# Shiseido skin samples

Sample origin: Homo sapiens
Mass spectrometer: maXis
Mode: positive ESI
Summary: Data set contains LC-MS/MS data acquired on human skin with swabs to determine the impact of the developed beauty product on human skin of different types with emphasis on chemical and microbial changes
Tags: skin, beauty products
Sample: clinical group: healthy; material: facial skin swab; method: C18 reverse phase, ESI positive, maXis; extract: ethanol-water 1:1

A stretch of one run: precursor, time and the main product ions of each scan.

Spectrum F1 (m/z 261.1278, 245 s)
261.129, 100% | 212.926, 6% | 93.065, 4% | 196.939, 3% | 141.014, 3%

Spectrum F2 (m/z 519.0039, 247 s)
133.085, 100% | 507.497, 63% | 498.504, 29% | 89.059, 28% | 177.112, 25% | 101.061, 24% | 480.485, 21% | 311.966, 21% | 512.606, 21% | 323.031, 19%

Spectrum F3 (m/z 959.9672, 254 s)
959.974, 100% | 839.686, 26% | 908.643, 25% | 808.472, 24% | 844.997, 24% | 812.302, 22% | 401.115, 22% | 935.726, 21% | 394.068, 20% | 95.052, 19%

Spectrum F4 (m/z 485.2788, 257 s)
485.279, 100% | 133.085, 67% | 177.108, 42% | 103.075, 42% | 89.059, 30% | 482.782, 26% | 482.276, 18% | 136.079, 18% | 233.068, 17% | 221.136, 16%

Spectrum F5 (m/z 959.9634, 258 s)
959.974, 100% | 896.524, 31% | 788.197, 27% | 283.054, 26% | 415.232, 26% | 921.994, 25% | 955.843, 24% | 89.049, 23% | 321.190, 21% | 510.186, 21%

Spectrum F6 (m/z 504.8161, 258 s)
103.074, 100% | 133.084, 96% | 177.111, 47% | 147.104, 39% | 499.561, 31% | 283.176, 29% | 363.803, 28% | 498.487, 28% | 202.120, 25% | 117.053, 25%

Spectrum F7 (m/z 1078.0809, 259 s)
157.084, 100% | 158.087, 13% | 1009.813, 7%

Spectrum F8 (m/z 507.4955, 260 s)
507.494, 100% | 133.087, 58% | 498.997, 48% | 498.491, 46% | 330.981, 32% | 386.475, 31% | 87.045, 30% | 505.294, 28% | 123.117, 28% | 462.308, 26%

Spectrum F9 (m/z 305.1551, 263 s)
305.156, 100% | 300.083, 12% | 186.903, 11% | 246.142, 10% | 282.068, 9% | 145.017, 9% | 147.083, 9% | 275.055, 7% | 301.967, 5% | 214.782, 2%

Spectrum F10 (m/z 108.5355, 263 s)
98.508, 100% | 90.947, 18% | 98.617, 18% | 100.533, 10% | 102.596, 8%

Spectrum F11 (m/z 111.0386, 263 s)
81.944, 100% | 88.023, 96% | 97.030, 79% | 79.017, 63% | 98.874, 33% | 88.003, 18% | 81.986, 14%

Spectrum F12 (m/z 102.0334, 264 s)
88.023, 100% | 97.031, 33% | 84.968, 17% | 84.016, 13% | 99.875, 9%

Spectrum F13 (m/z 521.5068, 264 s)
507.496, 100% | 265.132, 29% | 516.497, 29% | 499.508, 25% | 254.091, 21% | 498.499, 20% | 339.983, 20% | 245.042, 19% | 507.992, 18% | 195.935, 17%

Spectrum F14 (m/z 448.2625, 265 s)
440.188, 100% | 448.262, 68% | 103.076, 37% | 232.994, 26% | 147.103, 22% | 431.168, 20% | 349.005, 17% | 117.090, 16% | 445.750, 15% | 177.113, 15%

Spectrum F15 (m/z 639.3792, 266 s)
639.370, 100% | 133.087, 40% | 147.102, 37% | 177.115, 34% | 206.136, 23% | 103.077, 20% | 113.069, 17% | 481.299, 17% | 263.076, 16% | 184.095, 15%

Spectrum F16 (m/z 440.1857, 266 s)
440.189, 100% | 367.019, 30% | 205.003, 27% | 432.189, 21% | 431.680, 16% | 311.030, 15% | 133.083, 14% | 149.132, 14% | 95.086, 14% | 293.024, 13%

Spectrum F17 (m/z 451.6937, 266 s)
440.187, 100% | 440.689, 49% | 103.079, 38% | 177.113, 35% | 251.011, 27% | 449.270, 25% | 107.085, 25% | 152.981, 23% | 407.330, 23% | 431.178, 20%

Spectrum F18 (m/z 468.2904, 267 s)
117.091, 100% | 103.075, 93% | 133.083, 89% | 147.100, 58% | 177.112, 48% | 191.127, 41% | 249.172, 39% | 104.079, 38% | 173.120, 37% | 230.140, 34%

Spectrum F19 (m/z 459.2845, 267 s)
117.091, 100% | 133.085, 57% | 103.078, 56% | 162.107, 49% | 186.125, 45% | 175.107, 45% | 265.161, 44% | 349.942, 42% | 221.138, 42% | 357.776, 40%

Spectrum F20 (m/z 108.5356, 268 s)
87.006, 100% | 91.025, 70% | 78.000, 56% | 89.959, 47% | 90.949, 7%

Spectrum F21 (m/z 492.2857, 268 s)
492.292, 100% | 103.075, 36% | 133.087, 23% | 147.104, 14% | 177.111, 14% | 490.274, 14% | 117.089, 13% | 89.059, 12% | 489.796, 11% | 189.112, 8%

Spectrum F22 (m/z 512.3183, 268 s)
103.075, 100% | 147.102, 70% | 117.091, 38% | 180.102, 32% | 133.088, 29% | 507.498, 26% | 161.115, 25% | 498.475, 25% | 508.004, 24% | 224.128, 23%

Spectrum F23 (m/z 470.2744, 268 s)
470.274, 100% | 103.074, 41% | 133.087, 38% | 117.086, 31% | 169.091, 30% | 322.938, 27% | 209.139, 25% | 375.847, 23% | 293.197, 21% | 104.081, 20%

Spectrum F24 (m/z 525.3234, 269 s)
177.109, 100% | 103.079, 94% | 147.102, 93% | 133.086, 80% | 117.088, 57% | 191.125, 35% | 148.104, 29% | 161.118, 25% | 519.508, 24% | 87.083, 23%

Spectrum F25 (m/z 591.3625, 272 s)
103.075, 100% | 147.100, 53% | 117.092, 38% | 161.116, 25% | 133.084, 23% | 267.176, 16% | 191.131, 14% | 558.333, 8% | 175.128, 8% | 224.166, 8%

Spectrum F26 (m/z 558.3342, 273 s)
558.328, 100% | 147.097, 34% | 217.118, 26% | 555.850, 21% | 177.114, 18% | 437.829, 17% | 244.173, 15% | 277.092, 14% | 555.328, 14% | 205.144, 13%

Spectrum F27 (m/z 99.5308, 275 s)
97.008, 100% | 79.019, 85% | 91.027, 82% | 88.021, 78% | 80.991, 47% | 91.061, 34%

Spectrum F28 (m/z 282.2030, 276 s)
282.202, 100% | 263.089, 8% | 265.141, 7% | 195.961, 7% | 260.926, 6% | 223.052, 6% | 245.889, 6% | 164.919, 5% | 255.061, 5% | 190.029, 4%

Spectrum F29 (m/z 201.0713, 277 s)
201.071, 100% | 176.984, 16% | 198.900, 8% | 159.967, 8% | 108.991, 6% | 183.131, 3%

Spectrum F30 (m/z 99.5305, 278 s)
88.023, 100% | 97.026, 69%

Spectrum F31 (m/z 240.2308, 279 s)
240.232, 100% | 221.147, 11% | 167.086, 9% | 176.071, 9% | 174.971, 8% | 238.074, 8% | 195.121, 7% | 228.129, 6% | 171.131, 6% | 137.133, 5%

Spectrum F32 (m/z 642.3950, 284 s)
103.076, 100% | 147.101, 98% | 117.090, 55% | 640.362, 49% | 177.112, 45% | 639.394, 39% | 191.130, 39% | 133.090, 36% | 221.135, 36% | 89.056, 29%

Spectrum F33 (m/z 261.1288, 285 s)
261.131, 100% | 165.001, 11% | 190.050, 6% | 259.093, 6% | 169.017, 6% | 237.064, 3% | 224.982, 2%

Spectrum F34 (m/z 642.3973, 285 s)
639.381, 100% | 147.100, 81% | 117.097, 70% | 640.383, 64% | 133.089, 61% | 177.113, 59% | 87.044, 47% | 103.073, 47% | 516.042, 46% | 589.947, 44%

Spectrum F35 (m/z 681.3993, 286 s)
681.403, 100% | 537.274, 4% | 613.123, 3% | 560.777, 2% | 556.502, 2% | 455.825, 2% | 524.280, 2% | 667.412, 2% | 332.858, 2% | 373.838, 2%

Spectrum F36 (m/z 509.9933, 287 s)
507.500, 100% | 507.998, 75% | 133.085, 55% | 498.497, 55% | 498.996, 53% | 103.075, 39% | 268.234, 33% | 292.846, 31% | 480.249, 31% | 442.486, 30%

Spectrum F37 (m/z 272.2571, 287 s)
272.255, 100% | 254.247, 24% | 100.080, 16% | 224.897, 14% | 254.220, 13% | 206.891, 12% | 255.245, 11% | 261.928, 11% | 169.064, 10% | 223.066, 8%

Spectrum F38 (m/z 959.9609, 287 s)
959.966, 100% | 255.956, 18% | 791.131, 17% | 373.327, 17% | 751.691, 16% | 786.646, 15% | 694.729, 15% | 822.808, 14% | 940.810, 14% | 468.287, 13%

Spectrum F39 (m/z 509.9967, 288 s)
507.501, 100% | 498.492, 43% | 508.003, 20% | 133.087, 19% | 147.099, 17% | 442.004, 16% | 103.081, 15% | 452.918, 15% | 500.489, 14% | 177.108, 14%

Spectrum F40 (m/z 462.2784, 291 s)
462.279, 100% | 103.074, 36% | 231.139, 19% | 368.888, 12% | 459.769, 11% | 317.199, 10% | 131.107, 10% | 328.183, 9% | 296.933, 9% | 447.259, 8%

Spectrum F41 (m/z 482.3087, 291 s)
103.074, 100% | 147.101, 62% | 133.089, 26% | 161.120, 22% | 104.079, 19% | 191.127, 17% | 117.088, 15% | 213.114, 13% | 87.083, 12% | 235.152, 12%

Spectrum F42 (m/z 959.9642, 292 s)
959.963, 100% | 946.861, 21% | 136.058, 16% | 251.111, 16% | 778.057, 16% | 643.214, 14% | 748.648, 14% | 738.248, 14% | 344.391, 13% | 352.090, 12%

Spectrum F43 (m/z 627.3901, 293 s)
103.076, 100% | 117.091, 47% | 161.118, 44% | 147.099, 34% | 133.086, 22% | 625.338, 14% | 177.115, 12% | 624.367, 12% | 131.069, 11% | 311.204, 10%

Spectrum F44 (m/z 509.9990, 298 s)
507.994, 100% | 507.504, 85% | 498.491, 62% | 509.999, 52% | 507.309, 34% | 340.918, 27% | 379.468, 25% | 129.094, 25% | 471.925, 24% | 293.202, 24%

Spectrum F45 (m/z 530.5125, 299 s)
507.489, 100% | 480.472, 45% | 382.810, 44% | 375.198, 42% | 519.505, 42% | 490.831, 42% | 510.005, 42% | 335.021, 40% | 395.990, 40% | 510.940, 40%

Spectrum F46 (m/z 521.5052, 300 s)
507.499, 100% | 498.500, 68% | 508.006, 31% | 395.483, 27% | 509.496, 24% | 343.358, 17% | 499.822, 17% | 321.941, 17% | 451.515, 16% | 500.483, 14%

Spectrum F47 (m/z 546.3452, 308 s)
117.089, 100% | 103.075, 77% | 147.100, 76% | 191.131, 45% | 133.087, 38% | 161.114, 34% | 544.783, 30% | 354.326, 30% | 425.942, 29% | 267.175, 26%

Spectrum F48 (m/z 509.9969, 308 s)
507.498, 100% | 498.491, 60% | 117.088, 57% | 133.088, 41% | 508.022, 34% | 202.126, 34% | 131.101, 29% | 161.110, 29% | 503.242, 29% | 375.840, 27%

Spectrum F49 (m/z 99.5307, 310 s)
97.029, 100% | 91.028, 30% | 88.022, 30% | 79.020, 25%

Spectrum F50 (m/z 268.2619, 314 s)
268.263, 100% | 209.066, 7% | 212.915, 7% | 249.066, 4% | 211.079, 4% | 194.905, 4% | 191.176, 3% | 227.031, 3% | 195.120, 2%

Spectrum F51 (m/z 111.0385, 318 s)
88.027, 100% | 74.975, 55% | 90.871, 22%

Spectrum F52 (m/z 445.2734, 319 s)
445.275, 100% | 443.315, 16% | 442.318, 6% | 147.102, 6% | 196.145, 5% | 442.931, 5% | 374.812, 4% | 194.903, 4% | 196.083, 4% | 418.258, 3%

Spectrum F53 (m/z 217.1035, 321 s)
217.104, 100% | 165.057, 19% | 173.930, 15% | 171.186, 15% | 208.053, 9% | 130.996, 9% | 158.083, 7% | 193.034, 3%

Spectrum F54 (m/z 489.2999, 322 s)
103.080, 100% | 487.335, 79% | 377.204, 74% | 133.085, 65% | 404.765, 64% | 87.044, 63% | 89.063, 62% | 187.121, 62% | 314.062, 62% | 360.944, 57%

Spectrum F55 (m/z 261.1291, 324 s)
261.131, 100% | 230.927, 8% | 196.915, 5% | 224.936, 5% | 219.143, 3% | 185.829, 2%

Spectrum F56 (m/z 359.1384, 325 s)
341.130, 100% | 359.141, 70% | 190.954, 16% | 208.962, 14% | 154.931, 14% | 305.111, 13% | 342.139, 10% | 323.115, 10% | 172.944, 9% | 343.121, 6%

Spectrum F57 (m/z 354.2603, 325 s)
344.876, 100% | 212.068, 63% | 155.151, 57% | 335.008, 56% | 308.860, 55% | 252.938, 54% | 264.928, 48% | 246.912, 46% | 352.209, 43% | 274.831, 38%

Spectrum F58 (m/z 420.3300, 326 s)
226.215, 100% | 420.332, 37% | 227.218, 20% | 117.090, 5%

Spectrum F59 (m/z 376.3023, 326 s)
359.145, 100% | 341.128, 69% | 360.138, 23% | 190.953, 18% | 361.133, 16% | 279.912, 13% | 226.210, 11% | 89.064, 11% | 305.113, 11% | 259.138, 11%

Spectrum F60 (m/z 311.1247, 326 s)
311.127, 100% | 142.935, 17% | 196.061, 7% | 251.219, 6% | 189.073, 5% | 309.207, 5% | 283.175, 4% | 302.180, 3% | 301.295, 3% | 121.070, 1%
